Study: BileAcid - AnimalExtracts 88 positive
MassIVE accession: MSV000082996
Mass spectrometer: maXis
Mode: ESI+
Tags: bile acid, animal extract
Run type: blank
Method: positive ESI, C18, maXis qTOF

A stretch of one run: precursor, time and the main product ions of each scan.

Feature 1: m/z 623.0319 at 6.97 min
dominant (over 30%):
477.990; 540.006; 558.017; 623.032
intermediate (10 to 30%):
393.969; 413.977; 415.972; 455.987; 475.993; 541.008
minor (up to 10%):
269.935; 287.945; 289.944; 331.954; 333.948; 351.960; 373.965; 395.962; 457.984

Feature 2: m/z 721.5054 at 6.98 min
dominant (over 30%):
721.506
intermediate (10 to 30%):
542.493
minor (up to 10%):
146.091; 146.980; 177.112; 180.088; 184.074; 237.997; 240.177; 277.013; 291.229; 462.818; 504.349; 666.486

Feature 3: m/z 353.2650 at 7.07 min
dominant (over 30%):
184.072; 264.268
intermediate (10 to 30%):
265.273
minor (up to 10%):
125.000; 185.076

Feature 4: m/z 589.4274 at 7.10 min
dominant (over 30%):
589.429
intermediate (10 to 30%):
177.126
minor (up to 10%):
184.075; 228.968; 506.359; 507.360

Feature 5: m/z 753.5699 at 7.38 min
dominant (over 30%):
184.073
intermediate (10 to 30%):
146.979; 361.271
minor (up to 10%):
124.998; 666.483; 667.493

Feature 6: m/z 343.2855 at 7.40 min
dominant (over 30%):
184.072; 264.268
intermediate (10 to 30%):
265.273
minor (up to 10%):
98.988; 124.997; 185.080

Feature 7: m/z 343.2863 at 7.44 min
dominant (over 30%):
184.073; 264.267
intermediate (10 to 30%):
256.264; 265.272
minor (up to 10%):
109.103; 340.399; 341.392

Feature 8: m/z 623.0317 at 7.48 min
dominant (over 30%):
477.989; 540.006; 558.018; 623.032
intermediate (10 to 30%):
331.954; 393.969; 413.976; 415.973; 455.988; 475.995; 541.010
minor (up to 10%):
125.991; 289.944; 311.947; 329.959; 333.949; 351.958; 353.956; 373.966; 395.968; 457.983; 478.989; 559.020

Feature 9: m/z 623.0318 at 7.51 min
dominant (over 30%):
477.990; 540.005; 558.017; 623.032
intermediate (10 to 30%):
331.955; 393.971; 413.976; 415.974; 455.988; 475.993; 541.009
minor (up to 10%):
287.948; 289.942; 290.928; 291.938; 351.961; 395.966; 457.980; 478.992; 559.019

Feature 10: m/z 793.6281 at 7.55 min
dominant (over 30%):
184.073
intermediate (10 to 30%):
185.078; 221.175; 250.180
minor (up to 10%):
97.101; 104.109; 146.978; 179.127; 186.079; 251.186; 265.252; 267.271; 406.297; 599.496; 604.534; 607.548

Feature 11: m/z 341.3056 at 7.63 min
dominant (over 30%):
184.074; 264.271
intermediate (10 to 30%):
125.004
minor (up to 10%):
168.100; 185.078; 265.267; 268.303; 284.290

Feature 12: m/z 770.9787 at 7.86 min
dominant (over 30%):
184.073
intermediate (10 to 30%):
186.074; 204.085
minor (up to 10%):
98.060; 138.056; 144.067; 185.078; 264.268; 628.532; 630.618

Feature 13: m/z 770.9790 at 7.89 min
dominant (over 30%):
184.073
intermediate (10 to 30%):
186.075; 204.087
minor (up to 10%):
138.055; 185.076; 264.271; 630.619; 631.620

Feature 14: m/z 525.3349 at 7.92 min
dominant (over 30%):
525.334
minor (up to 10%):
184.080; 269.298; 299.347; 467.291; 522.596; 523.606

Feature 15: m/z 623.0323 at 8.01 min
dominant (over 30%):
477.989; 540.006; 558.015; 623.032
intermediate (10 to 30%):
331.954; 393.970; 413.978; 415.973; 455.985; 475.993; 541.009
minor (up to 10%):
269.937; 287.947; 289.943; 291.941; 333.948; 351.960; 353.956; 373.966; 457.983; 478.987

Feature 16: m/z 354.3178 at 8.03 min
dominant (over 30%):
184.074; 264.268
intermediate (10 to 30%):
99.060; 125.000
minor (up to 10%):
97.083; 135.089; 147.083; 185.081; 186.083; 221.223; 247.082; 265.285; 295.279

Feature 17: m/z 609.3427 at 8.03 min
dominant (over 30%):
609.340
minor (up to 10%):
178.133; 283.255; 311.280

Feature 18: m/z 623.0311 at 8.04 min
dominant (over 30%):
477.990; 540.007; 558.017; 623.033
intermediate (10 to 30%):
331.953; 393.969; 413.976; 415.973; 455.988; 475.994; 541.012
minor (up to 10%):
287.945; 289.945; 290.928; 311.951; 333.948; 351.961; 373.963; 457.984

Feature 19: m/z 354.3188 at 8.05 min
dominant (over 30%):
184.073; 264.269
intermediate (10 to 30%):
185.072
minor (up to 10%):
99.065; 104.109; 115.058; 119.076; 131.090; 161.137; 230.139; 256.265; 265.272; 293.131

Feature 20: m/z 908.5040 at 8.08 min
dominant (over 30%):
305.980
intermediate (10 to 30%):
306.988; 908.506
minor (up to 10%):
104.110; 264.266; 283.993; 307.989; 627.533; 808.589; 906.512

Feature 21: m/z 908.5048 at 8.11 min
dominant (over 30%):
305.980
intermediate (10 to 30%):
283.015; 306.982; 908.501
minor (up to 10%):
184.077; 283.996; 288.973; 632.622; 649.522; 763.496; 864.424

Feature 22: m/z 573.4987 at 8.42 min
dominant (over 30%):
573.495
intermediate (10 to 30%):
571.459
minor (up to 10%):
137.030; 280.300; 320.269; 330.053

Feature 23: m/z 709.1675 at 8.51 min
dominant (over 30%):
184.073; 707.171; 709.166
minor (up to 10%):
185.072; 186.078; 224.067; 356.070; 361.031

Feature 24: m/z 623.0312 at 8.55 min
dominant (over 30%):
477.988; 540.005; 558.016; 623.032
intermediate (10 to 30%):
331.952; 393.971; 413.976; 415.972; 455.986; 475.992; 541.006
minor (up to 10%):
289.943; 290.930; 351.960; 353.956; 457.984; 478.988

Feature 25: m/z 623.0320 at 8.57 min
dominant (over 30%):
477.989; 540.006; 558.017; 623.032
intermediate (10 to 30%):
331.954; 393.971; 413.976; 415.973; 455.988; 475.994; 541.008
minor (up to 10%):
269.936; 287.946; 289.943; 291.939; 333.947; 351.959; 353.956; 373.965; 395.967; 457.984; 478.989; 559.021

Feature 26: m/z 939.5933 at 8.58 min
dominant (over 30%):
939.599
minor (up to 10%):
184.070; 224.113; 455.320; 456.313; 471.243; 472.229; 509.340; 510.339; 527.295; 528.304; 529.287; 530.297; 662.415

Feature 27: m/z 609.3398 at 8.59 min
dominant (over 30%):
609.338
intermediate (10 to 30%):
124.086
minor (up to 10%):
125.084; 223.062; 265.264; 319.165; 326.323; 375.232; 607.431

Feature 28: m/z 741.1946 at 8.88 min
dominant (over 30%):
167.055; 239.096; 299.063; 359.030
intermediate (10 to 30%):
168.053; 184.074; 225.041; 240.096; 281.051; 285.012; 300.063; 301.058; 344.975; 355.068; 356.060; 360.028; 361.025; 415.035; 417.033
minor (up to 10%):
149.042; 169.053; 221.082; 302.061; 303.034; 345.973; 358.984; 416.033; 738.555

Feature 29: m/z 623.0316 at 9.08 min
dominant (over 30%):
477.989; 540.006; 558.017; 623.033
intermediate (10 to 30%):
393.969; 413.976; 415.971; 455.987; 475.993; 541.008
minor (up to 10%):
269.936; 289.943; 331.954; 351.959; 457.980; 478.987

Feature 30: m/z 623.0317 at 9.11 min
dominant (over 30%):
477.989; 540.006; 558.016; 623.031
intermediate (10 to 30%):
331.954; 393.972; 413.976; 415.972; 455.988; 475.993; 541.009
minor (up to 10%):
269.937; 289.944; 351.960; 457.984; 478.988

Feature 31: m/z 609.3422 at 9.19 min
dominant (over 30%):
609.338
intermediate (10 to 30%):
310.313
minor (up to 10%):
280.263; 308.292; 325.318; 326.322; 564.418

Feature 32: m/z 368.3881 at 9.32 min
dominant (over 30%):
368.390
minor (up to 10%):
101.076; 102.092; 103.092; 107.086; 149.130; 216.184; 284.293

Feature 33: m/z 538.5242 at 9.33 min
dominant (over 30%):
264.269; 282.280
intermediate (10 to 30%):
252.269; 265.272; 281.292; 283.284
minor (up to 10%):
299.307

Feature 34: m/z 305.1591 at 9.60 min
dominant (over 30%):
305.158
minor (up to 10%):
213.061; 262.164; 303.130

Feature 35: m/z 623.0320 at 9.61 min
dominant (over 30%):
477.989; 540.006; 558.016; 623.033
intermediate (10 to 30%):
331.952; 393.971; 413.979; 415.972; 455.986; 475.994; 541.010
minor (up to 10%):
289.942; 351.961; 353.955; 373.962; 395.968; 457.980; 478.988; 559.021

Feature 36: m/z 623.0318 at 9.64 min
dominant (over 30%):
477.989; 540.006; 558.016; 623.033
intermediate (10 to 30%):
331.953; 393.970; 413.976; 415.973; 455.987; 475.993; 541.009
minor (up to 10%):
125.991; 269.939; 289.943; 291.939; 351.958; 353.956; 395.968; 457.984; 478.986; 559.020

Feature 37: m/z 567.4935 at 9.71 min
dominant (over 30%):
282.277; 310.311; 567.494
intermediate (10 to 30%):
281.291; 299.306
minor (up to 10%):
117.094; 123.120; 135.120; 137.095; 155.099; 245.222; 283.281; 284.290; 309.331; 311.320; 327.337; 328.346; 565.343; 565.479

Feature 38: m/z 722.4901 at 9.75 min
dominant (over 30%):
495.265; 551.327; 552.331; 607.389; 608.394; 663.454; 685.434
intermediate (10 to 30%):
439.202; 496.268; 664.457
minor (up to 10%):
440.205; 497.273; 553.333; 609.398; 665.458

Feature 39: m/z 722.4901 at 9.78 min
dominant (over 30%):
495.265; 551.328; 552.331; 607.391; 608.394; 663.453; 685.436
intermediate (10 to 30%):
439.202; 496.269; 664.457
minor (up to 10%):
440.206; 497.271; 553.335; 609.398

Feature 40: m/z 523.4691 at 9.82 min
dominant (over 30%):
523.473
minor (up to 10%):
115.088; 137.140; 208.211; 262.078; 282.281; 298.267; 325.151; 347.095; 355.272

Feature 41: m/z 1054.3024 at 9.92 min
dominant (over 30%):
167.054; 225.047; 239.096; 299.060; 355.071; 356.072
intermediate (10 to 30%):
226.047; 240.098; 241.099; 281.048; 285.013; 295.106; 301.064; 303.025; 357.075; 359.026; 360.030; 374.073; 415.035; 429.081; 430.104; 503.110; 504.107
minor (up to 10%):
300.059; 313.107; 358.055; 361.030; 373.076

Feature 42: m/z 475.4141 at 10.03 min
dominant (over 30%):
107.050; 149.061; 163.112
minor (up to 10%):
108.053; 121.069; 147.078; 205.123; 237.232; 473.337

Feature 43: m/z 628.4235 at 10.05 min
dominant (over 30%):
529.320; 530.324; 571.371; 572.373; 573.368; 574.373; 588.398
intermediate (10 to 30%):
249.077; 251.061; 267.086; 277.073; 279.070; 311.081; 319.115; 325.094; 338.099; 339.107; 353.126; 532.320; 543.337; 545.342; 585.376; 587.393; 590.386; 605.403; 607.403; 625.040; 625.538

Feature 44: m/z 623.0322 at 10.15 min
dominant (over 30%):
477.990; 540.005; 558.017; 623.032
intermediate (10 to 30%):
331.954; 393.970; 413.977; 415.972; 455.987; 475.994; 541.010
minor (up to 10%):
274.934; 289.944; 290.927; 291.938; 351.960; 353.957; 395.969; 457.985; 478.990

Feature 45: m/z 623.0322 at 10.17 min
dominant (over 30%):
477.988; 540.006; 558.015; 623.032
intermediate (10 to 30%):
331.952; 393.970; 413.974; 415.973; 455.986; 475.993; 541.008
minor (up to 10%):
287.943; 289.942; 290.928; 333.952; 351.961; 352.944; 353.957; 457.979; 478.986; 559.021

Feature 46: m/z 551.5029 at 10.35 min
dominant (over 30%):
551.498
minor (up to 10%):
107.088; 133.974; 201.043; 283.028; 295.139; 295.323; 395.255

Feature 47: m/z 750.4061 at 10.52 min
dominant (over 30%):
709.377; 710.380; 711.379
intermediate (10 to 30%):
712.376

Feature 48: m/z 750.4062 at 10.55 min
dominant (over 30%):
709.380; 710.384; 711.379
intermediate (10 to 30%):
712.382

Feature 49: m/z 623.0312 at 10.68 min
dominant (over 30%):
477.989; 540.005; 623.033
intermediate (10 to 30%):
331.955; 393.968; 413.975; 415.973; 455.983; 475.988; 541.008; 558.022
minor (up to 10%):
125.990; 287.948; 289.942; 290.925; 291.938; 351.960; 353.955; 373.962; 456.986; 457.984; 478.984; 620.446; 621.427

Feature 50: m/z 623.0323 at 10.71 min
dominant (over 30%):
477.988; 540.006; 623.030
intermediate (10 to 30%):
331.953; 351.960; 393.969; 413.974; 415.974; 455.986; 475.994; 541.014; 558.018
minor (up to 10%):
125.992; 248.979; 269.938; 274.935; 287.948; 289.946; 290.926; 292.921; 311.952; 329.960; 352.942; 373.965; 395.968; 478.988; 559.018; 621.422

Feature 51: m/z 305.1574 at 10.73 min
dominant (over 30%):
305.157
minor (up to 10%):
121.031; 212.233; 229.894; 303.128
